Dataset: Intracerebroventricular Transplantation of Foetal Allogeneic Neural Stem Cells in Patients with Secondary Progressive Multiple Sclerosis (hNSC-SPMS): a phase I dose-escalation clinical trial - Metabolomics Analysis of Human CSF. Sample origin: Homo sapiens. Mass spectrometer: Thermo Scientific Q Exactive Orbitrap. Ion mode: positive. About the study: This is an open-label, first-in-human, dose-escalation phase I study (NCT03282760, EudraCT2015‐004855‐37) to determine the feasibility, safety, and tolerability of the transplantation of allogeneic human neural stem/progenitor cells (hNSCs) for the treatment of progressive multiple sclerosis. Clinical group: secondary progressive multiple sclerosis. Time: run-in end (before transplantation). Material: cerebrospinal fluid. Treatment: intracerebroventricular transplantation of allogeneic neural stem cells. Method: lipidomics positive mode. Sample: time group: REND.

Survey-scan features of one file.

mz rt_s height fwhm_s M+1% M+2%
329.007 11 2.2e5 6 - -
239.149 12 3.1e5 7 - -
792.623 12 2.8e5 7 - -
241.155 12 2.6e5 7 - -
229.155 12 2.6e5 7 - -
772.571 12 2.3e5 6 - -
148.982 12 2.0e5 9 - -
252.917 12 1.9e5 7 - -
151.048 12 1.7e5 7 - -
460.820 13 2.8e5 10 - -
502.747 14 3.1e5 10 - -
442.791 14 2.9e5 12 - -
691.884 14 1.4e5 7 - -
338.921 16 2.7e5 7 - -
164.920 16 2.7e5 7 - -
796.617 16 2.3e5 7 - -
263.074 16 2.3e5 10 - -
820.662 16 1.9e5 7 - -
794.620 17 3.2e5 7 - -
310.876 17 3.2e5 7 - -
248.999 17 3.2e5 10 - -
308.954 17 3.1e5 9 - -
250.920 17 3.0e5 7 - -
412.756 17 3.0e5 7 - -
780.756 17 2.9e5 9 - -
738.658 17 2.9e5 7 - -
704.744 17 2.8e5 7 - -
674.708 17 2.8e5 7 - -
876.623 17 2.7e5 7 - -
474.882 17 2.7e5 7 - -
434.803 17 2.5e5 7 - -
214.836 17 2.5e5 7 - -
762.703 17 2.5e5 7 - -
496.929 17 2.4e5 10 - -
756.711 17 2.3e5 7 - -
332.923 17 2.2e5 9 - -
576.762 17 2.2e5 6 - -
450.837 17 2.1e5 7 - -
448.840 17 1.7e5 7 - -
886.803 18 3.1e5 9 - -
380.813 18 3.0e5 10 - -
482.913 18 2.9e5 9 - -
487.109 18 2.9e5 24 - -
518.804 18 2.8e5 7 - -
646.786 18 2.7e5 9 - -
666.753 18 2.6e5 9 - -
438.971 18 2.6e5 12 - -
946.759 18 2.4e5 7 - -
504.744 18 2.4e5 6 - -
288.980 18 2.4e5 11 - -
500.750 18 2.4e5 9 - -
600.807 18 2.3e5 7 - -
277.105 18 2.3e5 12 - -
560.705 18 2.2e5 7 - -
970.803 18 2.2e5 7 - -
924.710 18 2.2e5 7 - -
402.886 18 2.2e5 10 - -
240.852 18 2.2e5 7 - -
231.120 18 2.2e5 9 - -
862.760 18 2.1e5 7 - -
948.757 18 2.1e5 6 - -
306.906 18 2.0e5 9 - -
187.058 18 2.0e5 9 - -
438.798 18 1.8e5 7 - -
164.029 18 1.7e5 11 - -
165.013 18 1.5e5 11 - -
606.797 19 3.3e5 11 - -
484.890 19 3.3e5 11 - -
692.878 19 3.2e5 10 - -
400.890 19 3.2e5 11 - -
690.797 19 3.2e5 10 - -
312.988 19 3.1e5 11 - -
584.749 19 3.0e5 11 - -
210.050 19 3.0e5 11 - -
912.845 19 2.9e5 10 - -
832.839 19 2.9e5 10 - -
207.014 19 2.8e5 10 - -
564.895 19 2.7e5 11 - -
520.974 19 2.7e5 11 - -
688.800 19 2.6e5 10 - -
176.066 19 2.6e5 11 - -
152.022 19 2.4e5 7 - -
542.848 19 2.4e5 10 - -
404.858 19 2.4e5 10 - -
528.789 19 2.1e5 11 - -
484.864 19 2.1e5 10 - -
482.867 19 2.1e5 11 - -
540.851 19 2.0e5 10 - -
830.761 19 2.0e5 7 - -
910.848 19 2.0e5 7 - -
413.005 19 2.0e5 10 - -
286.943 19 1.9e5 11 - -
624.850 19 1.8e5 9 - -
384.832 21 3.2e5 14 - -
386.829 21 3.1e5 12 - -
854.804 21 3.0e5 10 - -
936.889 21 2.8e5 9 - -
772.802 21 2.8e5 10 - -
389.041 21 2.8e5 10 - -
934.893 21 2.7e5 9 - -
670.940 21 2.7e5 5 - -
566.893 21 2.5e5 10 - -
774.880 21 2.4e5 9 - -
610.791 21 2.2e5 9 - -
634.919 21 2.0e5 9 - -
694.983 22 3.3e5 5 - -
450.949 22 3.3e5 6 - -
254.983 22 3.1e5 11 - -
368.946 22 3.1e5 12 - -
508.935 22 3.0e5 5 - -
948.983 22 2.9e5 6 - -
231.664 22 2.8e5 7 - -
876.849 22 2.7e5 5 - -
805.042 22 2.7e5 6 - -
627.021 22 2.7e5 5 - -
426.931 22 2.6e5 5 - -
452.986 22 2.5e5 6 - -
844.935 22 2.4e5 4 - -
784.895 22 2.3e5 5 - -
530.956 22 2.2e5 4 - -
530.873 22 2.1e5 5 - -
530.898 23 3.2e5 5 - -
286.860 23 3.1e5 4 - -
554.942 23 3.1e5 5 - -
228.022 23 3.0e5 7 - -
702.891 23 3.0e5 5 - -
582.995 23 3.0e5 6 - -
395.027 23 2.9e5 6 - -
418.989 23 2.8e5 6 - -
390.936 23 2.6e5 5 - -
331.209 23 2.3e5 4 - -
366.866 23 2.3e5 5 - -
664.998 23 2.2e5 7 - -
184.977 23 2.0e5 6 - -
636.945 23 1.9e5 6 - -
747.000 23 1.4e5 6 - -
204.967 23 1.3e5 5 - -
191.077 24 3.1e5 10 - -
355.028 24 2.9e5 6 - -
399.177 24 2.0e5 10 - -
304.962 24 1.2e5 7 - -
236.998 24 1.2e5 6 - -
441.224 25 2.0e5 7 - -
200.074 25 1.9e5 5 - -
286.996 25 1.5e5 25 - -
649.123 25 1.4e5 14 55 -
562.129 25 9.7e4 10 - -
488.110 25 7.3e4 9 - -
483.271 25 7.2e4 22 - -
298.178 27 3.2e5 5 - -
577.102 27 1.2e5 13 - -
503.084 27 9.4e4 14 - -
251.181 27 9.1e4 10 - -
262.982 28 3.2e5 46 - -
501.086 28 2.6e5 24 - -
575.105 28 2.6e5 29 - -
247.180 28 9.2e4 6 - -
762.982 28 6.1e4 9 - -
337.104 28 4.9e4 8 - -
211.169 28 4.9e4 11 - -
413.090 28 4.8e4 11 - -
193.159 28 4.4e4 9 - -
297.006 28 4.3e4 15 - -
575.016 29 3.0e5 20 31 -
502.316 29 2.4e5 6 - -
519.196 29 1.7e5 5 - -
397.201 29 1.2e5 5 - -
295.117 29 1.1e5 5 - -
163.075 29 1.0e5 6 - -
821.024 29 8.8e4 10 - -
516.974 29 7.0e4 22 - -
135.080 29 6.5e4 6 - -
180.978 29 6.2e4 44 - -
844.985 29 5.8e4 8 - -
903.026 29 5.5e4 6 - -
147.113 29 5.2e4 15 - -
295.190 29 3.8e4 6 - -
331.954 29 3.6e4 9 - -
657.018 30 2.0e5 17 30 23
590.993 30 1.4e5 18 - -
739.021 30 1.4e5 14 31 -
672.995 30 7.9e4 15 - -
680.979 30 4.9e4 15 - -
614.953 30 3.9e4 15 - -
445.958 30 3.5e4 33 - -
365.277 32 1.9e5 5 - -
343.295 32 7.9e4 5 - -
262.177 32 7.2e4 6 - -
304.008 32 6.0e4 31 - -
451.002 32 4.9e4 24 - -
508.990 33 2.1e5 24 16 -
426.987 33 2.0e5 31 - -
353.070 33 1.5e5 6 - -
249.001 33 1.4e5 44 - -
452.998 33 8.9e4 22 - -
192.138 33 7.6e4 6 - -
754.998 33 4.6e4 15 - -
289.980 33 3.2e4 23 - -
251.149 33 3.2e4 10 - -
237.185 33 3.1e4 17 - -
241.141 34 1.2e5 6 - -
228.268 34 1.1e5 6 - -
281.952 34 6.8e4 44 - -
277.177 34 5.8e4 18 - -
617.005 34 4.8e4 12 - -
198.989 34 4.3e4 39 - -
424.217 34 2.4e4 6 - -
206.027 36 1.5e5 46 - -
535.002 36 6.1e4 18 - -
355.028 37 1.5e5 9 - -
248.005 37 1.2e5 41 - -
222.005 37 9.3e4 50 - -
225.148 37 6.1e4 6 - -
457.198 37 4.9e4 18 - -
489.070 37 2.6e4 6 - -
429.047 38 2.9e5 8 30 25
363.955 38 8.7e4 42 - -
154.120 38 2.9e4 10 - -
158.154 38 2.6e4 5 - -
327.008 39 1.2e5 6 - -
350.987 39 1.0e5 6 - -
348.990 39 1.0e5 6 - -
345.059 39 8.0e4 6 - -
367.041 39 7.7e4 6 - -
286.037 39 7.0e4 6 - -
326.064 39 6.9e4 6 - -
301.012 39 6.6e4 6 - -
287.035 39 6.5e4 8 - -
251.000 39 6.2e4 5 - -
362.957 39 6.0e4 41 - -
415.151 39 5.8e4 12 - -
183.011 39 5.2e4 41 - -
360.958 39 4.9e4 35 - -
361.024 39 4.8e4 6 - -
369.262 39 4.5e4 9 - -
247.078 39 4.3e4 5 - -
417.124 39 3.0e4 5 - -
368.999 39 2.7e4 9 - -
157.097 39 2.6e4 35 - -
309.206 41 3.3e5 6 17 -
345.046 41 1.5e5 8 31 26
288.992 41 1.4e5 32 - -
279.030 41 1.2e5 8 - -
331.188 41 9.1e4 5 - -
339.042 41 9.0e4 5 - -
367.028 41 6.7e4 6 - -
225.071 41 2.9e4 10 - -
487.280 41 2.2e4 6 - -
553.021 42 3.1e4 28 - -
294.243 42 2.4e4 19 - -
148.133 42 2.3e4 9 - -
144.102 42 2.1e4 34 - -
221.117 43 4.5e4 5 - -
209.153 43 4.3e4 11 - -
192.980 45 5.6e4 6 - -
370.995 45 5.4e4 26 - -
144.032 45 3.1e4 28 - -
346.978 45 2.2e4 9 - -
284.121 46 3.1e5 8 - -
285.117 46 3.1e5 8 - -
282.050 46 3.0e5 6 - -
329.126 46 2.9e5 8 - -
271.048 46 2.8e5 8 - -
331.106 46 2.8e5 8 - -
338.108 46 2.8e5 6 - -
266.069 46 2.8e5 8 - -
333.119 46 2.6e5 6 - -
228.021 46 2.0e5 8 - -
397.083 46 1.9e5 6 32 -
334.116 46 1.8e5 6 - -
265.090 46 1.8e5 8 - -
250.055 46 1.7e5 5 - -
266.087 46 1.7e5 6 - -
249.057 46 1.6e5 8 - -
229.019 46 1.5e5 8 - -
137.719 46 1.4e5 6 - -
286.099 46 1.4e5 8 - -
359.119 46 1.3e5 6 - -
375.030 46 1.2e5 6 - -
287.097 46 1.2e5 8 - -
251.037 46 1.1e5 8 - -
209.011 46 1.1e5 6 - -
252.035 46 1.0e5 6 - -
230.000 46 9.5e4 8 - -
302.057 46 9.1e4 6 - -
288.078 46 8.4e4 9 - -
289.076 46 7.7e4 6 - -
230.998 46 7.6e4 9 - -
270.068 46 7.5e4 8 - -
230.981 46 7.4e4 8 - -
419.077 46 7.2e4 5 - -
268.089 46 6.9e4 6 - -
253.016 46 6.4e4 9 - -
339.108 46 5.7e4 5 - -
208.031 46 5.7e4 6 - -
253.996 46 5.6e4 5 - -
254.014 46 5.6e4 6 - -
271.065 46 5.4e4 6 - -
360.151 46 4.9e4 6 - -
569.192 46 3.2e4 36 - -
439.199 47 2.5e5 6 - -
295.117 47 1.4e5 8 - -
846.440 47 1.2e5 5 - -
135.080 47 1.1e5 8 - -
488.300 47 1.1e5 8 - -
308.116 47 6.6e4 5 - -
169.133 47 3.0e4 34 - -
204.159 47 2.7e4 30 - -
446.253 48 2.2e5 8 - -
397.201 48 1.8e5 6 - -
519.196 48 1.3e5 8 26 -
183.061 48 1.2e5 67 - -
529.291 48 9.3e4 8 - -
504.296 48 9.2e4 9 - -
455.253 48 9.0e4 5 - -
490.280 48 7.8e4 10 - -
310.235 48 6.8e4 9 - -
516.332 48 6.1e4 6 - -
299.220 48 4.9e4 17 - -
558.171 48 4.7e4 62 - -
486.995 48 4.6e4 32 - -
183.098 48 4.2e4 41 - -
568.999 48 3.1e4 23 - -
483.154 48 2.8e4 27 - -
255.193 50 9.5e4 6 - -
307.062 50 3.3e4 24 - -
304.300 50 2.4e4 10 - -
226.180 50 2.1e4 12 - -
471.018 51 5.3e4 35 - -
280.954 51 4.1e4 35 - -
513.006 51 4.0e4 30 - -
343.295 52 8.5e4 8 - -
431.004 52 5.5e4 35 - -
365.277 52 5.3e4 6 - -
240.232 52 4.3e4 8 - -
168.113 52 2.6e4 19 - -
206.989 52 2.3e4 12 - -
200.128 52 1.8e4 6 - -
142.035 54 1.6e5 66 - -
166.051 54 1.2e5 75 - -
206.077 54 1.0e5 56 - -
241.036 54 7.3e4 65 - -
269.247 54 5.7e4 21 - -
230.248 54 4.9e4 19 - -
199.039 54 4.5e4 60 - -
154.097 54 4.0e4 61 - -
350.002 54 3.4e4 30 - -
225.072 54 3.4e4 18 - -
188.128 54 2.2e4 18 - -
353.069 55 6.4e4 10 - -
237.185 55 1.9e4 8 - -
593.157 55 1.8e4 14 - -
381.167 56 2.6e4 14 - -
158.012 57 8.7e4 41 - -
200.201 57 4.5e4 7 - -
202.056 57 4.1e4 36 - -
397.141 57 3.9e4 18 - -
505.198 57 3.5e4 17 - -
508.188 57 3.1e4 21 - -
206.175 57 3.0e4 39 - -
457.198 57 2.7e4 17 - -
442.228 57 2.1e4 9 - -
226.144 57 2.0e4 9 - -
301.141 59 2.1e5 8 15 -
228.269 59 1.2e5 9 - -
227.106 59 1.1e5 70 - -
486.095 59 6.9e4 7 - -
209.081 59 4.5e4 19 - -
160.045 59 3.6e4 35 - -
390.017 59 3.3e4 30 - -
427.088 59 3.0e4 8 - -
280.263 59 3.0e4 12 - -
172.097 59 2.0e4 13 - -
369.067 59 1.9e4 12 - -
140.068 59 1.8e4 10 - -
244.103 60 1.3e5 61 - -
226.109 60 7.9e4 63 - -
318.240 60 6.2e4 16 - -
404.993 60 5.8e4 37 - -
179.076 60 4.3e4 35 - -
642.210 60 2.8e4 37 - -
242.123 60 2.7e4 22 - -
241.049 60 2.5e4 19 - -
487.280 60 2.3e4 7 - -
562.129 60 1.8e4 9 - -
242.089 61 2.8e4 17 - -
198.185 61 2.7e4 7 - -
214.144 61 2.0e4 14 - -
432.005 61 1.9e4 13 - -
413.073 63 2.8e5 13 29 16
429.047 63 8.5e4 13 30 -
391.091 63 4.7e4 9 - -
424.217 63 2.0e4 9 - -
420.332 63 2.0e4 8 - -
143.036 63 1.9e4 17 - -
187.083 63 1.9e4 13 - -
399.250 64 6.1e4 5 - -
237.079 64 3.1e4 10 - -
329.268 64 2.7e4 7 - -
439.187 64 2.7e4 12 - -
